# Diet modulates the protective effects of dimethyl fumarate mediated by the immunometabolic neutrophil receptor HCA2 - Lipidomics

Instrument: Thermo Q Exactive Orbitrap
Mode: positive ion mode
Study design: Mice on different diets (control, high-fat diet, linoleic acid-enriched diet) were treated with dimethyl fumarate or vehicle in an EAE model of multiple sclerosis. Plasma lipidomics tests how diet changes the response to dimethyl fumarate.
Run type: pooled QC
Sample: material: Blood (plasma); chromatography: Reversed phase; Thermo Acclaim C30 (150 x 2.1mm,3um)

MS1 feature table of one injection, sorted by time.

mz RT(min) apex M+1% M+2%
794.512 8.31 8.8e5 47 -
838.570 8.31 4.1e5 - -
836.494 8.31 3.0e5 - -
691.574 8.31 2.1e5 - -
805.619 8.36 6.3e6 - -
827.598 8.36 2.0e6 - -
649.517 8.36 1.3e6 - -
750.564 8.36 7.6e5 - -
896.535 8.40 8.7e6 54 28
1610.108 8.40 4.5e6 79 -
844.520 8.40 4.0e6 - -
1550.109 8.40 3.4e6 116 52
766.572 8.40 3.2e6 47 -
1214.332 8.40 2.9e6 - -
1220.340 8.40 2.1e6 127 -
829.049 8.40 1.7e6 - -
1652.090 8.40 1.6e6 77 -
1618.109 8.40 1.5e6 - -
1606.108 8.40 1.4e6 - -
1459.122 8.40 1.4e6 - -
1644.097 8.40 1.4e6 - -
1547.104 8.40 1.2e6 62 -
964.522 8.40 1.1e6 - -
800.580 8.40 1.0e6 45 -
1507.113 8.40 9.6e5 71 -
1678.098 8.40 8.2e5 - -
865.620 8.40 8.0e5 82 -
910.549 8.40 6.0e5 - -
1562.110 8.45 8.1e6 107 -
1406.138 8.45 6.9e6 82 -
1589.133 8.45 6.8e6 55 -
1572.119 8.45 6.2e6 67 -
1635.615 8.45 6.2e6 72 -
1179.832 8.45 5.6e6 111 -
2440.671 8.45 4.6e6 - -
1231.330 8.45 4.3e6 183 -
1576.128 8.45 3.7e6 85 -
1623.114 8.45 3.5e6 136 -
1985.385 8.45 3.1e6 - -
685.562 8.45 2.9e6 37 -
1625.126 8.45 2.9e6 - -
1702.095 8.45 2.8e6 113 87
807.672 8.45 2.8e6 - -
1573.623 8.45 2.6e6 - -
1129.335 8.45 2.5e6 - -
2339.687 8.45 2.2e6 - -
1566.119 8.45 2.2e6 - -
2036.886 8.45 2.2e6 - -
1214.828 8.45 2.0e6 - -
1481.111 8.45 1.5e6 - -
818.056 8.45 1.4e6 - -
1609.610 8.45 1.4e6 - -
666.482 8.45 8.9e5 - -
806.506 8.50 8.6e6 61 -
1596.124 8.50 3.3e6 71 61
1428.122 8.50 2.9e6 99 -
1596.625 8.50 2.9e6 57 -
1988.396 8.50 2.4e6 - -
1647.618 8.50 2.1e6 160 -
1668.104 8.50 1.9e6 131 -
716.554 8.50 1.7e6 - -
790.576 8.50 1.4e6 - -
1265.318 8.50 6.9e5 - -
1512.091 8.57 8.4e6 96 -
1664.158 8.57 6.4e6 83 -
776.577 8.57 5.3e6 61 -
1536.164 8.57 4.3e6 - -
1557.130 8.57 3.3e6 - -
1535.076 8.57 2.0e6 - -
1244.341 8.57 1.9e6 177 -
1631.111 8.57 1.3e6 - -
1680.107 8.57 6.2e5 - -
599.502 8.63 5.7e6 32 -
1544.205 8.63 3.5e6 - -
922.551 8.63 3.3e6 - -
802.594 8.63 2.9e6 44 -
1400.824 8.63 1.8e6 65 -
737.640 8.68 6.5e6 - -
1560.093 8.68 4.9e6 104 -
1628.072 8.68 7.9e5 - -
625.517 8.73 4.5e6 45 -
826.596 8.73 1.8e6 - -
841.568 8.73 1.8e6 - -
1465.101 8.77 8.6e6 - -
872.536 8.77 7.4e6 54 -
1170.323 8.77 4.3e6 108 -
1488.093 8.77 4.3e6 63 -
796.583 8.77 3.0e6 54 -
1604.088 8.77 2.3e6 90 -
1654.099 8.77 1.4e6 150 99
2343.668 8.83 8.0e6 90 110
1952.885 8.83 6.8e6 56 -
1195.327 8.83 6.6e6 127 -
2344.167 8.83 6.0e6 - -
1184.338 8.83 6.0e6 93 -
623.503 8.83 5.9e6 36 -
1953.389 8.83 4.8e6 - -
1941.396 8.83 4.3e6 - -
820.526 8.83 3.0e6 - -
794.057 8.83 2.1e6 - -
1183.329 8.83 1.7e6 - -
1575.118 8.88 8.5e6 149 -
2357.678 8.88 8.4e6 88 -
2367.671 8.88 8.3e6 - -
2358.183 8.88 8.3e6 70 51
1976.888 8.88 5.9e6 - -
2346.186 8.88 5.9e6 248 -
1591.590 8.88 5.6e6 - -
1965.390 8.88 3.1e6 212 -
2011.884 8.88 2.7e6 - -
575.501 8.88 1.8e6 - -
1974.882 8.88 1.4e6 - -
2376.660 8.88 1.0e6 - -
782.450 8.92 5.9e6 - -
1573.105 8.92 4.0e6 58 -
2360.689 8.92 3.9e6 65 -
2373.692 8.92 3.8e6 - -
1989.896 8.92 3.7e6 - -
2384.696 8.92 3.0e6 - -
569.539 8.92 2.2e6 - -
1981.916 8.92 2.0e6 - -
2372.178 8.92 1.9e6 305 -
1992.409 8.99 7.7e6 - -
1197.343 8.99 5.3e6 - -
1599.119 8.99 4.0e6 - -
2333.684 9.05 7.7e6 - -
2333.181 9.05 6.0e6 126 -
1954.394 9.05 5.8e6 - -
1941.896 9.05 5.5e6 158 -
601.518 9.05 4.9e6 - -
2319.672 9.05 3.0e6 - -
705.588 9.10 8.7e6 49 -
2300.704 9.10 7.4e6 47 -
1921.425 9.10 6.9e6 - -
1490.112 9.10 6.6e6 120 -
1928.895 9.10 4.0e6 147 -
1550.616 9.10 3.7e6 - -
1517.335 9.15 8.9e6 - -
1563.624 9.15 6.0e6 - -
379.027 9.15 4.4e6 - -
2305.674 9.15 4.2e6 65 95
2688.967 9.15 3.8e6 - -
2288.198 9.15 3.7e6 - -
1148.337 9.15 3.7e6 195 -
1580.604 9.15 3.5e6 - -
2334.690 9.22 8.1e6 126 98
1545.599 9.22 7.4e6 - -
1581.611 9.22 5.5e6 - -
1542.595 9.22 4.7e6 - -
796.522 9.22 4.5e6 48 -
1936.387 9.22 4.4e6 - -
1922.878 9.22 3.7e6 - -
721.476 9.22 2.1e6 - -
2313.674 9.22 1.6e6 - -
1606.611 9.22 1.2e6 224 -
2348.703 9.27 7.3e6 82 -
1500.086 9.27 6.7e6 - -
1566.641 9.27 6.2e6 - -
2348.192 9.27 5.4e6 87 -
1969.420 9.27 4.6e6 99 -
2326.706 9.27 4.0e6 - -
1933.909 9.27 3.7e6 - -
1947.896 9.27 2.7e6 - -
651.531 9.27 2.6e6 - -
785.684 9.27 2.4e6 - -
1959.393 9.27 2.3e6 112 -
1972.887 9.27 2.0e6 87 -
1185.344 9.33 7.8e6 136 -
770.566 9.33 6.7e6 58 -
1577.135 9.33 6.0e6 180 -
816.590 9.33 3.8e6 - -
1590.647 9.33 3.2e6 - -
1598.624 9.33 3.0e6 109 -
1959.890 9.33 2.4e6 - -
822.538 9.33 2.4e6 - -
1981.420 9.33 2.1e6 - -
1585.615 9.33 1.8e6 - -
1619.616 9.33 1.1e6 - -
625.518 9.39 7.2e6 47 -
1550.114 9.39 5.0e6 - -
578.522 9.39 3.9e6 - -
1632.114 9.39 2.7e6 112 61
1612.130 9.39 1.9e6 - -
1658.129 9.39 1.6e6 - -
1197.850 9.39 1.6e6 201 -
1606.100 9.39 1.5e6 - -
794.056 9.39 1.3e6 - -
874.554 9.44 8.0e6 - -
848.537 9.44 7.3e6 47 -
717.591 9.44 4.7e6 44 -
846.596 9.44 2.2e6 75 -
1533.155 9.50 7.6e6 - -
842.626 9.50 5.2e6 53 20
690.541 9.50 1.7e6 - -
1657.124 9.50 7.1e5 - -
575.502 9.55 7.9e6 - -
1585.182 9.55 7.4e6 52 -
1614.142 9.55 6.2e6 104 -
1535.169 9.55 5.6e6 - -
1638.143 9.55 4.7e6 110 -
1195.874 9.55 2.4e6 - -
898.552 9.55 2.2e6 - -
1605.169 9.55 2.2e6 - -
1558.167 9.55 2.1e6 - -
1549.189 9.55 1.9e6 - -
1685.137 9.55 1.4e6 - -
778.601 9.55 1.2e6 - -
1575.658 9.55 1.2e6 - -
706.538 9.55 1.1e6 - -
815.576 9.55 1.1e6 - -
1591.631 9.55 6.1e5 - -
1662.149 9.61 3.6e6 82 54
1645.112 9.61 3.0e6 126 75
751.600 9.61 2.2e6 - -
1604.646 9.61 1.1e6 - -
1587.205 9.68 6.4e6 101 -
1530.143 9.68 4.8e6 100 38
1555.151 9.68 4.4e6 77 -
1717.119 9.68 3.4e6 107 63
1600.166 9.68 3.1e6 121 -
1796.097 9.68 3.0e6 137 -
1578.161 9.68 2.4e6 61 -
1666.633 9.68 5.5e5 - -
1550.152 9.73 5.4e6 106 59
601.519 9.73 5.2e6 34 -
1574.152 9.73 3.9e6 98 -
1693.120 9.73 3.8e6 86 -
1721.154 9.73 3.1e6 89 58
931.525 9.73 2.8e6 41 -
716.556 9.73 1.1e6 - -
1818.078 9.73 1.0e6 - -
846.541 9.73 7.9e5 - -
692.559 9.79 7.3e6 46 9
1668.199 9.79 1.7e6 - -
1210.860 9.79 1.4e6 94 -
1715.102 9.79 1.3e6 93 -
1224.367 9.79 1.2e6 - -
769.553 9.79 1.0e6 - -
1743.135 9.79 9.6e5 75 -
1599.148 9.79 8.8e5 - -
1223.360 9.79 8.2e5 - -
1741.117 9.79 7.9e5 - -
1616.655 9.79 7.0e5 - -
743.608 9.79 4.7e5 - -
788.556 9.83 5.2e6 52 -
1580.162 9.83 3.6e6 102 56
1606.173 9.83 2.8e6 84 -
774.544 9.83 2.7e6 49 -
1603.150 9.83 2.0e6 130 -
1628.162 9.83 1.7e6 75 -
1648.140 9.83 1.5e6 66 -
1683.136 9.83 1.1e6 134 -
1659.137 9.83 1.1e6 98 -
1217.864 9.83 1.1e6 - -
840.587 9.83 9.8e5 - -
714.541 9.83 8.3e5 - -
1682.128 9.83 6.9e5 - -
1706.118 9.83 5.9e5 - -
829.618 9.90 7.3e6 48 17
885.546 9.90 4.6e6 - -
886.552 9.90 4.3e6 - -
863.563 9.90 4.1e6 43 11
814.570 9.90 1.5e6 - -
1669.113 9.90 1.0e6 117 -
1692.101 9.90 6.8e5 - -
828.549 9.90 5.4e5 - -
804.552 9.96 3.0e6 - -
844.584 9.96 2.2e6 - -
907.529 9.96 2.1e6 - -
812.545 9.96 1.7e6 - -
804.612 9.96 1.2e6 - -
535.433 9.96 9.8e5 - -
766.539 10.02 8.5e6 43 -
723.509 10.02 7.1e6 - -
718.575 10.02 6.8e6 46 -
721.507 10.02 5.9e6 - -
711.566 10.02 5.9e6 46 -
1197.881 10.02 5.8e6 80 -
701.410 10.02 5.4e6 38 -
722.503 10.02 5.0e6 - -
570.547 10.02 4.1e6 38 -
726.463 10.02 3.5e6 47 -
1469.014 10.02 3.5e6 - -
625.519 10.02 2.3e6 - -
439.203 10.02 2.0e6 - -
844.622 10.02 1.6e6 41 -
849.542 10.02 7.3e5 - -
750.544 10.06 4.4e6 - -
687.495 10.06 2.3e6 52 -
682.539 10.06 1.5e6 - -
651.535 10.06 1.5e6 60 -
609.524 10.06 9.7e5 - -
867.585 10.06 7.5e5 - -
764.558 10.11 3.2e6 50 -
1457.010 10.11 2.0e6 78 -
886.631 10.11 1.5e6 58 -
561.449 10.11 1.5e6 - -
776.558 10.11 6.2e5 - -
862.555 10.16 4.8e6 - -
884.576 10.16 1.8e6 - -
792.552 10.16 1.3e6 58 -
740.558 10.16 1.1e6 - -
930.544 10.16 8.6e5 - -
1526.150 10.16 7.0e5 - -
1556.167 10.21 6.1e6 98 45
1578.183 10.21 5.4e6 112 -
1552.170 10.21 4.6e6 106 -
820.582 10.21 3.5e6 50 -
1600.167 10.21 3.0e6 94 96
1582.182 10.21 2.8e6 94 -
1574.152 10.21 2.2e6 103 83
1540.172 10.21 2.1e6 - -
810.538 10.21 1.8e6 - -
1563.201 10.21 1.4e6 - -
1589.162 10.21 1.4e6 - -
1586.158 10.21 1.2e6 - -
1216.877 10.21 7.8e5 - -
720.581 10.21 7.7e5 - -
1178.359 10.21 4.6e5 - -
822.541 10.28 3.8e6 49 -
900.570 10.28 3.0e6 52 24
1605.194 10.28 2.0e6 - -
1211.866 10.28 1.6e6 - -
1198.857 10.28 1.5e6 - -
891.542 10.28 1.4e6 - -
1603.658 10.28 1.4e6 205 -
1203.867 10.28 1.3e6 - -
942.541 10.28 1.2e6 - -
754.539 10.28 1.0e6 - -
1615.660 10.28 9.5e5 - -
1204.372 10.28 9.3e5 - -
1534.121 10.28 8.7e5 - -
1606.183 10.34 3.8e6 96 53
751.546 10.34 2.2e6 - -
1635.166 10.34 1.4e6 - -
810.521 10.34 1.3e6 - -
814.610 10.34 1.1e6 - -
1621.662 10.34 8.8e5 - -
1627.181 10.34 8.8e5 - -
924.570 10.39 8.8e6 62 22
1666.175 10.39 7.3e6 98 -
1629.187 10.39 3.6e6 61 -
872.555 10.39 3.2e6 57 -
1223.865 10.39 2.9e6 116 -
1236.872 10.39 2.4e6 111 -
1709.147 10.39 1.9e6 - -
1615.147 10.39 1.7e6 - -
1650.166 10.39 1.5e6 - -
1642.670 10.39 1.4e6 293 -
1624.157 10.39 1.4e6 115 -
1238.381 10.39 1.1e6 - -
889.575 10.39 9.9e5 - -
629.550 10.44 8.1e6 43 -
753.587 10.44 6.6e6 - -
906.606 10.44 3.3e6 - -
653.551 10.44 3.1e6 - -
833.653 10.44 2.6e6 - -
824.539 10.44 2.5e6 - -
1659.137 10.44 2.2e6 93 75
1540.128 10.44 2.0e6 85 -
1629.665 10.44 1.7e6 133 -
1212.367 10.44 1.4e6 107 -
1658.133 10.44 1.3e6 - -
1683.146 10.44 1.1e6 162 -
843.583 10.51 4.7e6 45 25
1566.140 10.51 4.5e6 118 -
1199.361 10.51 2.8e6 - -
1616.661 10.51 2.4e6 - -
1591.655 10.51 1.1e6 - -
850.552 10.56 6.1e6 - -
1586.133 10.56 5.5e6 74 -
1579.654 10.56 4.5e6 - -
1959.440 10.56 4.2e6 125 -
1580.154 10.56 4.1e6 - -
1611.133 10.56 3.6e6 - -
1504.171 10.56 3.3e6 - -
1554.176 10.56 2.6e6 - -
1947.434 10.56 2.5e6 164 -
2376.736 10.56 2.4e6 - -
1528.164 10.56 1.9e6 - -
1649.157 10.56 1.7e6 - -
1564.139 10.56 1.2e6 - -
1578.644 10.56 7.9e5 - -
1576.640 10.61 4.3e6 - -
658.540 10.61 3.5e6 - -
1936.948 10.67 6.4e6 - -
1555.151 10.67 6.1e6 176 -
1151.362 10.67 5.7e6 137 -
760.473 10.67 5.4e6 - -
2327.732 10.67 5.3e6 170 -
1937.449 10.67 5.1e6 - -
798.544 10.67 3.1e6 - -
1957.932 10.67 2.2e6 123 -
1948.948 10.74 5.0e6 55 -
1175.364 10.74 4.8e6 177 -
1949.452 10.74 4.4e6 - -
1568.660 10.74 3.8e6 - -
851.559 10.74 3.3e6 - -
1558.182 10.74 2.9e6 - -
2341.739 10.74 2.7e6 - -
